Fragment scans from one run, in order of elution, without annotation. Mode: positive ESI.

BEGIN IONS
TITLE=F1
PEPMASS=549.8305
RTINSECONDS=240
89.0618 726
102.0695 134
133.0878 999
144.0787 199
148.0061 163
177.1151 485
335.2409 138
337.1106 383
427.2522 158
460.2592 170
469.1653 139
478.2711 140
487.1757 232
547.2775 126
END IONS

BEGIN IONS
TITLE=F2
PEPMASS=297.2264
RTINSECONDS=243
105.0350 317
131.0871 169
143.0872 151
145.1027 194
147.1203 186
149.0626 999
157.1046 186
159.1191 266
169.1048 127
171.1181 137
183.1201 140
183.1519 187
279.2139 140
297.2242 654
END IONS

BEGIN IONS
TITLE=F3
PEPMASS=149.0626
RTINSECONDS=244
77.0408 212
95.0515 396
105.0374 999
106.0377 55
106.0505 48
149.0627 159
END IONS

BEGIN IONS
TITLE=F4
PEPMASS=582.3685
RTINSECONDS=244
73.0307 106
80.0572 97
87.0466 113
89.0618 722
102.0694 352
124.0830 371
133.0886 999
146.0969 140
155.1028 101
177.1152 284
221.1427 70
355.1475 76
579.3351 81
579.3592 90
END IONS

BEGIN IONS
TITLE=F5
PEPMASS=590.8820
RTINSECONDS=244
87.0456 119
89.0616 697
102.0697 159
107.0500 93
124.0837 220
133.0882 999
144.0797 179
146.0973 88
155.1015 92
177.1163 486
221.1409 124
485.1606 140
570.2535 157
589.3254 135
END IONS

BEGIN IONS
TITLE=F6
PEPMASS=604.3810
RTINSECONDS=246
73.0298 116
80.0571 131
89.0617 646
102.0700 246
124.0839 285
126.0573 111
133.0883 999
138.0571 366
146.0975 117
155.1015 159
168.0688 152
177.1158 437
186.0790 230
204.0900 274
END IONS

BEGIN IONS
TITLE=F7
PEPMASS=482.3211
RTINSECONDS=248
126.0240 381
157.1041 214
159.1201 301
199.1501 201
227.1467 241
255.1179 525
317.2334 349
335.2427 999
336.2456 310
337.2583 265
353.2556 392
410.2784 608
411.2817 234
428.2878 418
END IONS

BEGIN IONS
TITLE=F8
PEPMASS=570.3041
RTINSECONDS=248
156.0837 999
157.0876 121
183.0948 130
239.1219 90
255.1181 90
342.1886 137
384.1996 361
385.2022 83
570.3030 93
END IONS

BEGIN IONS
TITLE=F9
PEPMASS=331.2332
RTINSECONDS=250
97.0664 135
105.0359 313
105.0716 41
106.0396 50
107.0870 43
109.0667 153
145.1038 49
147.1198 45
149.0625 999
150.0646 126
159.1207 63
161.0992 42
253.2017 44
END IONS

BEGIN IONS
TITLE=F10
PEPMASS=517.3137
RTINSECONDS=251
126.0242 999
159.1201 226
161.1358 181
199.1518 123
208.0679 137
319.2486 202
337.2594 533
338.2628 137
355.2703 489
356.2736 122
462.2767 524
463.2808 160
480.2879 432
481.2909 131
END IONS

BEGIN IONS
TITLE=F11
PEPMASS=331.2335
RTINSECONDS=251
105.0356 315
105.0706 74
109.0639 63
119.0877 55
123.0825 74
127.1127 71
145.1033 65
149.0623 999
149.0991 58
150.0658 100
189.1313 59
225.1040 103
227.1214 53
255.1192 57
END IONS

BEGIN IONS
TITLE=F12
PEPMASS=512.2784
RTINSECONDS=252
126.0243 999
147.1194 107
159.1199 209
161.1358 186
199.1519 134
208.0677 152
209.1364 155
213.1669 95
319.2479 167
333.2278 226
337.2597 452
355.2703 424
462.2769 406
480.2876 326
END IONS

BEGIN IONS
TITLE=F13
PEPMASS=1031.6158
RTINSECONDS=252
126.0240 89
337.2601 51
355.2705 65
462.2769 308
463.2800 94
476.2563 46
480.2881 999
481.2912 332
482.2888 92
498.2988 358
499.3031 121
516.3098 160
517.3130 49
END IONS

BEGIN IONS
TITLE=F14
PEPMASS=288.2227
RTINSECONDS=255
85.0305 999
144.1040 140
229.1477 137
288.2233 218
END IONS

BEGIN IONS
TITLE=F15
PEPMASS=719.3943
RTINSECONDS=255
84.0464 42
126.0572 348
138.0575 105
168.0677 77
186.0800 89
204.0904 999
205.0926 103
462.2746 42
END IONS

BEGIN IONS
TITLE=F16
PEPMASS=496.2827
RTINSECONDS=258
126.0238 999
147.1188 161
157.1034 174
159.1196 235
199.1510 227
208.0669 369
209.1361 211
213.1671 194
319.2468 221
337.2585 614
355.2691 230
462.2758 674
463.2795 170
480.2855 165
END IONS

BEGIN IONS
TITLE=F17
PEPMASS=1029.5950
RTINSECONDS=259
337.2576 111
462.2753 999
463.2785 268
464.2771 63
480.2863 577
481.2892 156
498.2973 383
499.3002 100
516.3077 150
END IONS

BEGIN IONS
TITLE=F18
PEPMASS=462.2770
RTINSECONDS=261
126.0236 999
133.1029 282
157.1037 320
159.1197 286
185.1341 270
199.1521 423
208.0659 468
209.1363 478
213.1673 365
227.1467 586
227.1822 336
319.2472 510
337.2590 963
462.2767 938
END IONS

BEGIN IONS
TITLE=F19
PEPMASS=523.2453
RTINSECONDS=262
169.0515 49
313.2220 89
331.2315 62
425.2756 999
426.2788 318
443.2865 317
444.2918 103
523.2452 374
END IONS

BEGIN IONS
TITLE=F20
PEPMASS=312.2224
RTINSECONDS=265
85.0303 186
105.0351 391
133.1014 49
149.0619 999
212.0991 46
227.1222 99
255.1168 109
269.1328 40
END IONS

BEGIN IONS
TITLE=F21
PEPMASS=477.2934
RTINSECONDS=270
105.0351 166
133.1031 43
141.0205 43
145.1030 47
147.1192 58
159.1198 57
161.1352 43
163.0780 999
164.0811 110
187.1503 64
201.1676 70
239.1321 176
283.2466 294
284.2502 62
END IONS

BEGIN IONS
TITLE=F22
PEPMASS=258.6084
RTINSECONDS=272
95.0515 47
105.0357 999
106.0390 86
160.9943 62
163.0785 358
179.0048 169
197.0157 286
215.0265 465
216.0303 45
END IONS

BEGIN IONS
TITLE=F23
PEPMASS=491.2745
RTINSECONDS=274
147.1203 155
159.1201 106
161.1362 119
163.0778 97
173.1350 105
253.1995 98
255.2155 352
256.2176 94
273.2264 222
279.2156 171
297.2270 999
298.2306 215
315.2383 641
316.2414 136
END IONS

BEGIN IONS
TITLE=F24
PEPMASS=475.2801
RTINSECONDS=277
105.0357 181
117.0934 97
163.0786 999
164.0820 86
239.1326 351
240.1362 41
END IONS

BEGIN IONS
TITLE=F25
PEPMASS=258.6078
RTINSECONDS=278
105.0354 999
106.0388 89
160.9945 131
163.0780 404
164.0832 46
179.0048 300
191.0619 44
197.0158 516
198.0191 52
215.0265 818
216.0300 82
END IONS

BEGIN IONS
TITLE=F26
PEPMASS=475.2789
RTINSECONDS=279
105.0353 185
117.0933 92
163.0783 999
164.0814 92
239.1322 335
240.1357 43
END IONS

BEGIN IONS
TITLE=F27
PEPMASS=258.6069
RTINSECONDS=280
95.0509 54
105.0355 999
106.0376 88
163.0781 375
164.0808 53
179.0060 69
197.0142 143
215.0262 249
END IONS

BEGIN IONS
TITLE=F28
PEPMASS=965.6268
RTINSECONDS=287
337.2560 161
338.2599 43
412.2895 999
413.2928 298
414.2958 44
430.3004 747
431.3038 222
448.3112 303
449.3148 92
464.2886 283
465.2914 88
466.3217 358
467.3252 107
482.2988 43
END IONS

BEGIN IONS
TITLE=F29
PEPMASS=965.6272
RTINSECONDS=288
337.2565 157
338.2600 43
412.2897 999
413.2933 285
414.2968 46
430.3004 698
431.3038 206
448.3113 311
449.3150 90
464.2889 337
465.2906 100
466.3218 350
467.3257 104
482.3001 48
END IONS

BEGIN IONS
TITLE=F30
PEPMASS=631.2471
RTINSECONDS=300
227.0838 59
241.0981 67
269.0930 64
345.1476 999
346.1510 194
381.3189 136
382.3223 41
399.3306 70
END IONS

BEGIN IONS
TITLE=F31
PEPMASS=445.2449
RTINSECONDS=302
105.0343 18
149.0607 123
217.1055 25
275.1123 385
276.1154 45
333.0963 19
387.2390 57
427.2340 38
429.3013 38
445.2451 999
END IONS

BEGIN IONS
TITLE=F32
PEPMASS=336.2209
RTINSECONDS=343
79.0541 311
81.0703 495
91.0558 568
107.0477 478
107.0834 388
111.0440 301
131.0834 386
133.0997 521
149.0577 301
151.1093 305
161.0940 291
191.1425 466
294.2432 328
336.2229 999
END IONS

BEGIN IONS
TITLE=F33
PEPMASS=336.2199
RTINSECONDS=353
79.0543 454
81.0691 669
93.0691 619
95.0849 429
105.0698 353
109.0635 849
109.0987 346
131.0851 438
133.0998 484
135.0798 759
135.1141 475
159.1148 452
294.2403 999
336.2214 570
END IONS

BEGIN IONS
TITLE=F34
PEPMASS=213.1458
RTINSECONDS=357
67.0537 47
77.0387 76
79.0539 87
81.0703 73
91.0532 67
93.0693 87
95.0485 134
95.0852 43
105.0332 999
106.0350 94
107.0845 61
131.0843 47
149.0582 367
150.0634 52
END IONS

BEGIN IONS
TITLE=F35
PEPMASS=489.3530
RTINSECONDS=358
105.0323 250
149.0577 415
197.0094 42
215.0189 50
285.0618 69
334.0935 999
335.0955 97
371.0773 85
389.0854 67
475.1034 200
476.1067 56
487.3201 78
END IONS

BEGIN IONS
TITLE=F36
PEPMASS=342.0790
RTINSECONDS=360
105.0324 999
106.0353 42
149.0579 603
150.0606 48
150.9820 182
163.0733 171
168.9926 80
176.9965 60
194.9699 50
195.0076 88
212.9802 137
230.9886 44
238.9977 199
283.0243 175
END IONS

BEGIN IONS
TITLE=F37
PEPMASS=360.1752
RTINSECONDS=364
105.0321 325
149.0574 999
150.0606 128
END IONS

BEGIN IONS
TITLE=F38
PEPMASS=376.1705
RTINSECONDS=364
105.0319 219
149.0574 999
150.0606 100
END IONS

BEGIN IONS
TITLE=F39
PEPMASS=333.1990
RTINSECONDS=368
105.0318 321
149.0571 999
150.0605 117
215.0191 56
END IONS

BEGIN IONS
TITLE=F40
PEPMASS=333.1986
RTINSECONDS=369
105.0318 322
149.0570 999
150.0602 132
215.0182 50
END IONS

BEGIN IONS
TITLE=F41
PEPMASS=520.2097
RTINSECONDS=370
105.0316 117
149.0570 999
150.0603 104
193.0824 81
337.1227 42
END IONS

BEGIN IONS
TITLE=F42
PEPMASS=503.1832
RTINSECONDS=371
105.0318 136
149.0569 999
150.0602 104
193.0820 47
END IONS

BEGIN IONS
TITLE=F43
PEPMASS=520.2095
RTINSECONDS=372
105.0315 110
149.0570 999
150.0604 105
184.0696 47
193.0828 85
337.1226 48
END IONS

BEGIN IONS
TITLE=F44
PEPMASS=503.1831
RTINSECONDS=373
105.0313 133
149.0569 999
150.0603 123
END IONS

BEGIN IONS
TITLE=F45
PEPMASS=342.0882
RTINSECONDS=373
95.0842 62
105.0315 999
106.0354 144
109.0986 59
121.0274 105
149.0576 182
163.0719 730
164.0757 76
178.9967 62
197.0108 132
215.0175 333
267.0494 69
285.0588 112
340.3508 73
END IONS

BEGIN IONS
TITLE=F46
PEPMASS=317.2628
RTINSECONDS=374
105.0316 392
149.0568 999
150.0603 104
END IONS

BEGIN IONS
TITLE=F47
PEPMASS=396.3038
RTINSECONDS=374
81.0701 106
85.0278 999
95.0844 60
105.0318 111
133.1004 65
144.0993 113
145.0995 73
149.0573 70
159.1148 60
165.1241 69
277.0995 131
321.1626 71
337.2315 67
396.3039 960
END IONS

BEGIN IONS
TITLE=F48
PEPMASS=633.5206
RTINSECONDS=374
149.0567 651
155.1062 172
155.1396 222
165.1243 155
245.2235 197
253.2474 157
263.2328 301
279.2269 353
281.2429 778
293.2061 560
299.2524 999
300.2560 203
337.0991 674
339.2451 209
END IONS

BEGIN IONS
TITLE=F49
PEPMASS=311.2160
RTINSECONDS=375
97.0993 45
105.0314 137
107.0837 44
125.0932 43
149.0567 352
165.1237 63
275.1943 63
293.2058 999
294.2093 164
END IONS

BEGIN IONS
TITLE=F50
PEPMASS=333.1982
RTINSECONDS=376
105.0317 284
149.0566 999
150.0602 109
END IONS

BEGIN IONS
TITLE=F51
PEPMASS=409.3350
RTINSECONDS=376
84.0801 999
85.0830 56
95.0836 47
105.0332 50
129.0990 96
130.0841 708
131.0860 82
147.1094 406
233.0674 42
247.0766 43
346.3011 91
407.1388 91
409.3334 291
END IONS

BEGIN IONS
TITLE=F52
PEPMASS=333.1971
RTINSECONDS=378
105.0314 290
149.0564 999
150.0598 110
215.0189 44
333.1951 46
END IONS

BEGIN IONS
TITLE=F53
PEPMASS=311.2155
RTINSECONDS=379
105.0316 117
149.0564 256
275.1949 49
293.2054 999
294.2088 161
END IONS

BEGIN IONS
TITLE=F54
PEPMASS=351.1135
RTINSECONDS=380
81.0693 161
93.0679 111
95.0838 124
105.0678 118
107.0463 130
109.0627 203
123.0776 110
133.0972 118
149.0554 108
159.1149 148
177.1232 105
187.1082 118
289.1741 168
351.1135 999
END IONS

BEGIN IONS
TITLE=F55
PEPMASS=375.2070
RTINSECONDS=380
105.0300 138
106.0359 44
109.0986 48
123.0798 36
149.0565 772
150.0617 72
163.0712 39
175.0124 626
193.0226 150
249.0825 53
251.1203 119
289.1707 356
290.1752 50
375.2065 999
END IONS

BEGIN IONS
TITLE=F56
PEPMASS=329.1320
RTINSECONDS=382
91.0524 58
105.0314 292
119.0468 708
120.0489 62
149.0566 999
150.0597 72
163.0719 986
164.0753 86
END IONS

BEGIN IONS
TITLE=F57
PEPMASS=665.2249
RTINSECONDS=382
335.1197 41
337.0980 724
338.1006 152
351.1133 999
352.1168 267
END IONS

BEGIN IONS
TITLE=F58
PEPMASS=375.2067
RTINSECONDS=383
85.0281 69
91.0541 51
93.0661 44
105.0319 219
125.0938 73
149.0572 999
150.0603 60
159.1149 53
163.0726 151
175.0116 789
193.0234 97
249.0801 88
289.1741 102
375.2077 714
END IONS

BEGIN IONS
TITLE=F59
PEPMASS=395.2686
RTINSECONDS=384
85.0267 145
96.0424 67
105.0318 135
107.0841 55
121.0989 85
133.1019 63
163.0722 116
223.1248 90
245.0721 115
329.2014 55
335.2133 59
379.3078 65
393.1232 67
395.2675 999
END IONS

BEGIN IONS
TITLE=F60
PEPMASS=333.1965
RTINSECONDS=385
105.0314 303
149.0562 999
150.0591 145
333.1966 221
END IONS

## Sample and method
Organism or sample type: Homo sapiens
MS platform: maXis
Preparation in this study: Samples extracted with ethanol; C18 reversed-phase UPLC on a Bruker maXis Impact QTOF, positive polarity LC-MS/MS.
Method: C18 RP-UPLC maXis Impact positive mode
Clinical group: healthy late preterm infant
Material: feces
